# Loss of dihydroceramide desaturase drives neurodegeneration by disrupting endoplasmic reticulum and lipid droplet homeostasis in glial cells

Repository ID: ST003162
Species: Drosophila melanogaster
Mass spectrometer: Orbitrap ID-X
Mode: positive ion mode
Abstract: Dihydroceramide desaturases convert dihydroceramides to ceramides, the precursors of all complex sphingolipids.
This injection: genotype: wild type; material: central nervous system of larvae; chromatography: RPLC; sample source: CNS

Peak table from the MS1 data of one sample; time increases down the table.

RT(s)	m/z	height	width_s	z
450	441.442	4.5e4	3	1
451	336.326	1.5e5	5	1
452	354.337	1.8e5	5	1
452	399.395	1.5e5	5	1
453	732.616	3.3e5	5	1
453	545.195	1.1e5	8	1
453	713.609	1.0e5	5	-
453	691.529	9.6e4	5	1
453	731.619	9.3e4	5	-
453	415.237	8.9e4	7	1
453	567.177	8.5e4	8	1
453	686.574	8.3e4	5	-
453	353.266	8.3e4	5	1
453	530.348	8.2e4	10	-
453	704.584	7.0e4	5	1
453	460.269	6.5e4	10	1
453	709.540	5.7e4	5	1
453	331.284	5.3e4	6	1
453	431.384	4.4e4	10	1
453	274.274	4.3e4	8	-
453	376.319	4.3e4	5	1
453	713.585	4.2e4	5	1
454	312.944	2.4e5	2	-
454	289.928	1.9e5	2	-
454	287.889	1.9e5	2	-
454	371.842	1.6e5	3	-
454	582.818	1.3e5	3	-
454	501.800	1.0e5	3	-
454	376.342	7.3e4	4	1
454	683.543	6.9e4	4	1
454	560.699	4.4e4	3	-
456	313.274	8.4e4	6	-
457	225.207	7.5e4	9	1
457	636.738	6.6e4	3	-
464	312.944	2.0e5	12	1
464	289.928	1.6e5	11	-
464	582.818	1.5e5	13	-
464	371.842	1.2e5	10	-
464	636.738	8.6e4	12	-
464	460.774	5.4e4	12	-
464	415.832	4.4e4	8	-
465	501.800	1.1e5	10	1
465	287.889	1.0e5	12	-
468	468.345	1.2e5	7	-
486	225.207	4.6e4	18	-
490	431.384	9.2e4	6	1
491	623.453	4.0e4	5	2
492	758.782	4.1e4	15	-
493	546.400	3.3e5	6	1
493	588.447	1.7e5	6	1
493	518.369	1.6e5	6	1
493	602.463	7.7e4	6	-
494	574.432	4.2e4	7	1
496	466.426	8.6e4	8	1
497	601.440	4.2e4	5	2
499	604.800	7.1e4	32	-
499	636.738	6.5e4	13	-
501	582.207	1.5e5	6	1
501	371.101	1.1e5	6	1
502	554.176	1.6e5	6	1
502	780.764	4.1e4	32	-
503	456.405	4.1e4	11	1
506	557.414	4.3e4	5	2
513	517.367	4.5e4	7	1
516	581.811	1.7e5	62	-
516	405.847	1.0e5	32	-
516	603.793	6.9e4	28	-
516	427.829	4.8e4	28	-
516	465.904	7.1e4	42	1
518	484.436	8.3e4	8	1
519	795.028	4.7e4	6	1
521	794.526	4.5e4	5	1
523	431.384	7.0e4	7	1
527	772.513	6.0e4	6	2
534	750.500	9.4e4	5	2
534	636.424	8.6e4	10	-
534	543.383	6.6e4	5	1
541	728.487	1.4e5	5	2
548	706.474	1.9e5	5	2
549	478.410	1.1e5	7	1
549	455.334	7.0e4	7	1
550	415.342	1.2e5	6	1
550	450.379	4.1e4	8	1
552	604.801	7.0e4	28	-
553	724.410	4.4e4	7	1
554	312.944	6.0e4	27	-
554	682.363	5.0e4	7	1
554	738.426	4.6e4	6	1
554	654.332	4.6e4	6	1
556	289.928	5.3e4	27	-
556	1350.887	4.7e4	5	1
557	684.461	2.6e5	5	2
563	592.461	4.1e4	4	1
563	547.403	5.7e4	5	1
564	1306.860	9.8e4	5	-
565	662.447	2.8e5	6	2
565	663.451	9.1e4	6	1
565	698.340	7.8e4	4	1
565	740.387	6.2e4	4	1
565	1307.864	6.1e4	6	1
565	754.403	4.5e4	4	-
572	1262.834	1.1e5	6	1
572	641.438	1.0e5	6	-
572	640.434	2.8e5	5	2
575	448.291	5.9e4	21	-
577	460.269	8.5e4	9	1
577	530.348	7.2e4	10	-
577	547.403	7.0e4	4	1
577	592.461	6.7e4	4	1
577	772.674	5.0e4	6	-
577	743.640	4.9e4	6	1
579	573.226	1.2e5	7	1
579	742.637	1.2e5	5	-
579	595.208	1.1e5	7	1
579	747.592	1.1e5	5	1
579	769.671	1.0e5	6	-
579	341.305	1.0e5	6	1
579	443.268	9.2e4	7	1
579	359.316	4.2e4	6	-
579	739.606	4.2e4	6	1
579	545.387	5.9e4	5	1
581	1218.808	1.5e5	6	1
581	225.207	6.1e4	11	-
581	590.445	5.1e4	5	-
581	618.421	3.0e5	6	2
587	656.434	4.9e4	6	1
589	747.534	5.9e4	5	2
591	596.408	3.1e5	6	2
591	1174.781	2.6e5	6	1
591	450.819	6.9e4	68	-
591	626.783	4.9e4	107	-
593	440.863	1.6e5	62	-
593	242.917	1.4e5	71	-
593	616.827	1.3e5	80	-
593	434.846	9.1e4	95	-
593	462.845	6.7e4	47	-
593	277.927	4.6e4	15	-
593	456.828	4.3e4	17	-
593	725.521	6.4e4	6	2
593	654.774	4.2e4	54	-
594	638.809	6.6e4	79	-
596	590.445	4.2e4	5	1
597	530.348	6.7e4	4	1
597	703.508	6.0e4	7	2
597	431.384	5.5e4	4	-
600	574.395	1.6e5	6	-
600	511.361	5.4e4	6	1
600	582.818	7.0e4	9	-
600	589.199	5.7e4	6	-
601	203.086	8.8e4	14	-
601	198.953	7.5e4	54	-
601	431.909	5.5e4	10	-
601	1130.755	2.4e5	5	1
601	210.134	1.5e5	7	1
601	764.606	1.4e5	6	-
601	741.640	1.4e5	6	-
601	704.863	1.2e5	6	-
601	924.790	1.2e5	11	1
601	759.650	1.2e5	6	-
601	574.897	1.0e5	5	2
601	402.339	8.2e4	6	-
601	781.576	6.5e4	6	-
601	918.774	5.2e4	5	-
601	1122.735	4.7e4	13	-
601	771.653	4.6e4	6	-
601	611.181	4.1e4	8	-
602	566.846	3.2e5	6	1
602	726.845	2.7e5	9	1
602	390.882	2.7e5	9	-
602	766.606	2.5e5	6	1
602	376.342	2.4e5	5	1
602	801.576	2.2e5	7	1
602	528.899	2.1e5	7	-
602	763.566	1.5e5	7	-
602	557.443	1.4e5	5	2
602	742.810	1.2e5	6	-
602	764.792	1.1e5	10	-
602	902.808	1.0e5	7	1
602	397.271	9.2e4	6	1
602	932.538	8.5e4	7	1
602	940.756	8.1e4	6	-
602	408.893	7.6e4	6	-
602	1100.753	6.5e4	7	-
602	749.190	6.4e4	6	1
602	818.566	5.6e4	6	1
602	1078.772	5.3e4	6	-
602	736.597	5.2e4	5	2
602	880.827	5.0e4	7	-
602	460.258	4.7e4	9	-
602	374.327	4.6e4	7	-
604	557.249	6.4e4	10	-
604	427.290	7.2e4	8	1
604	746.595	3.3e5	6	-
604	622.444	1.8e5	6	1
604	931.534	1.8e5	7	-
604	787.658	1.6e5	7	1
604	749.598	1.5e5	6	1
604	783.663	1.4e5	4	1
604	768.651	1.2e5	7	-
604	786.774	7.5e4	54	-
604	681.494	6.7e4	7	2
604	764.569	6.5e4	7	1
604	274.274	6.4e4	14	1
604	771.172	6.3e4	11	-
604	793.154	5.7e4	7	1
604	953.516	5.0e4	11	-
604	801.673	5.0e4	4	-
604	962.738	4.8e4	15	-
604	786.661	4.4e4	7	-
604	396.887	4.1e4	148	-
605	404.373	8.9e4	6	1
605	511.255	4.9e4	11	1
606	769.671	1.1e5	5	-
606	787.682	9.5e4	5	-
606	596.212	4.1e4	14	-
607	595.208	1.4e5	14	-
607	601.225	8.3e4	7	1
608	659.481	1.0e5	5	2
608	460.269	7.7e4	7	1
608	530.348	7.3e4	7	-
608	431.384	5.2e4	9	1
611	1088.736	7.0e4	6	1
612	1086.729	2.9e5	6	1
612	552.382	1.6e5	5	2
612	637.468	1.3e5	6	1
613	792.791	8.7e4	145	-
613	202.925	4.1e4	209	-
614	637.970	8.4e4	6	-
616	368.425	5.5e4	15	-
617	582.818	6.6e4	17	-
619	615.455	1.3e5	6	2
621	530.369	8.6e4	6	2
621	1070.734	5.0e4	5	1
624	406.855	2.1e5	23	-
624	293.899	1.4e5	30	-
624	593.442	1.4e5	6	2
624	428.837	1.3e5	24	-
624	1168.850	4.2e4	6	1
629	571.429	1.0e5	7	2
630	1124.824	4.1e4	6	1
632	998.677	3.1e5	6	1
632	225.207	4.1e4	20	-
635	271.917	3.2e5	25	-
635	312.944	8.6e4	23	-
635	289.928	8.3e4	9	-
635	549.918	6.2e4	6	1
635	1080.797	5.3e4	7	1
636	549.416	9.6e4	7	1
641	656.226	2.3e5	5	1
641	1036.771	6.2e4	7	1
641	655.206	4.2e4	5	1
642	527.403	8.2e4	7	2
645	954.651	2.9e5	6	1
646	866.599	4.3e4	5	1
647	982.682	4.3e4	6	1
649	992.745	8.1e4	7	1
649	505.390	6.8e4	7	2
653	462.967	4.5e4	2	-
654	723.588	1.8e5	9	1
655	362.298	9.6e4	9	2
655	948.719	7.4e4	8	1
658	910.625	2.2e5	6	1
659	255.945	1.6e5	175	-
659	274.976	4.3e4	205	-
661	904.693	1.1e5	6	1
666	277.927	5.3e4	216	-
668	860.667	8.9e4	6	1
670	872.528	7.3e4	7	1
671	866.599	1.5e5	7	1
675	830.738	4.4e4	175	-
676	816.641	9.0e4	7	1
680	781.484	2.7e5	7	1
682	802.463	5.5e4	7	1
685	772.614	7.3e4	7	1
685	822.573	8.4e4	7	1
690	568.427	7.5e4	7	-
692	728.588	6.4e4	7	1
695	616.827	1.5e5	194	-
697	822.513	6.0e4	5	-
700	512.467	5.0e4	7	1
700	950.635	1.5e5	4	1
700	978.666	8.4e4	5	1
700	632.792	7.2e4	176	-
700	778.546	4.6e4	10	1
700	568.192	8.2e4	6	-
703	684.562	5.3e4	7	-
704	568.427	4.1e4	7	-
706	660.791	5.7e4	189	-
708	362.298	4.2e4	8	2
709	584.452	1.0e5	7	-
712	723.588	1.8e5	9	1
712	605.465	1.7e5	6	1
712	225.207	8.5e4	15	1
712	304.888	6.1e4	202	-
712	640.536	5.0e4	7	1
712	585.456	4.1e4	7	-
714	710.422	2.0e5	5	-
714	665.348	1.2e5	5	1
714	571.472	1.0e5	6	-
714	854.487	5.6e4	5	1
714	676.756	4.4e4	155	-
715	695.403	1.3e5	5	-
715	679.364	1.0e5	5	1
715	643.293	8.7e4	5	1
716	694.400	3.3e5	5	-
716	853.484	1.1e5	5	-
716	831.502	1.0e5	5	1
716	876.560	7.4e4	5	1
716	572.476	4.5e4	5	-
721	542.432	6.9e4	7	1
722	338.342	1.6e5	171	-
726	756.481	3.1e5	7	1
726	778.463	4.2e4	7	1
729	676.491	1.0e5	7	1
736	638.809	9.6e4	177	-
736	814.773	6.2e4	175	-
740	879.499	6.5e4	7	1
740	902.575	4.9e4	7	1
740	597.488	5.1e4	7	-
741	857.517	4.8e4	7	-
743	434.855	5.1e4	206	-
751	980.442	4.2e4	7	1
751	804.479	1.1e5	6	1
755	676.491	5.1e4	8	1
757	702.507	1.4e5	8	1
757	807.502	5.3e4	7	1
757	829.484	4.7e4	7	1
758	547.472	5.6e4	12	1
760	730.245	2.4e5	5	1
760	824.528	1.9e5	7	1
760	729.224	1.2e5	5	1
762	778.538	1.5e5	8	1
762	547.823	4.6e4	56	-
765	282.906	6.4e4	218	-
765	722.501	4.1e4	7	1
767	440.863	2.3e5	206	-
767	242.917	2.2e5	217	-
767	462.845	1.3e5	177	-
767	434.846	1.2e5	203	-
767	456.828	7.5e4	201	-
767	264.899	7.2e4	156	-
767	654.774	5.3e4	175	-
767	224.907	5.0e4	160	-
767	682.773	4.3e4	64	-
770	732.481	2.3e5	7	-
771	702.507	1.5e5	8	1
771	733.484	9.5e4	7	-
772	456.837	4.1e4	180	-
773	714.551	6.5e4	5	1
777	412.873	4.7e4	178	-
782	503.377	3.3e5	5	1
782	855.499	2.2e5	5	1
782	590.481	2.2e5	5	1
782	878.575	1.8e5	5	1
782	604.497	1.4e5	5	1
782	939.595	1.0e5	5	1
782	877.481	7.1e4	5	1
782	1031.463	6.8e4	5	1
782	961.651	6.5e4	5	-
782	1007.769	6.2e4	8	1
782	1053.444	5.0e4	6	1
782	1004.718	4.6e4	5	1
782	833.517	2.1e5	5	1
782	573.488	2.0e5	5	1
782	548.434	1.8e5	5	1
782	955.569	9.7e4	5	1
783	829.427	5.7e4	7	1
783	504.890	4.2e4	7	-
784	653.463	1.6e5	7	1
784	613.470	9.7e4	7	-
784	503.887	1.5e5	9	-
786	1006.766	9.8e4	8	-
786	504.389	9.7e4	9	-
786	675.445	5.3e4	7	-
788	758.473	4.4e4	6	1
788	750.504	4.8e4	7	1
789	698.499	6.8e4	6	-
789	740.546	6.1e4	6	-
789	738.497	5.3e4	7	1
789	208.181	4.5e4	21	-
790	253.239	1.3e5	17	1
790	541.806	4.5e4	96	-
791	736.512	5.6e4	5	1
793	670.525	9.2e4	6	1
793	780.479	8.4e4	6	1
795	225.207	2.1e5	24	1
798	752.623	1.1e5	7	1
798	376.313	7.3e4	8	2
799	878.575	2.8e5	5	1
799	751.620	2.3e5	7	-
799	1031.463	1.1e5	5	1
799	871.466	4.9e4	5	1
799	877.481	1.5e5	5	1
799	787.596	1.0e5	7	1
799	1053.445	8.5e4	5	1
799	1075.426	5.4e4	5	1
800	750.559	5.4e4	7	1
805	776.520	2.8e5	7	-
805	952.484	1.1e5	7	1
805	724.515	9.7e4	5	1
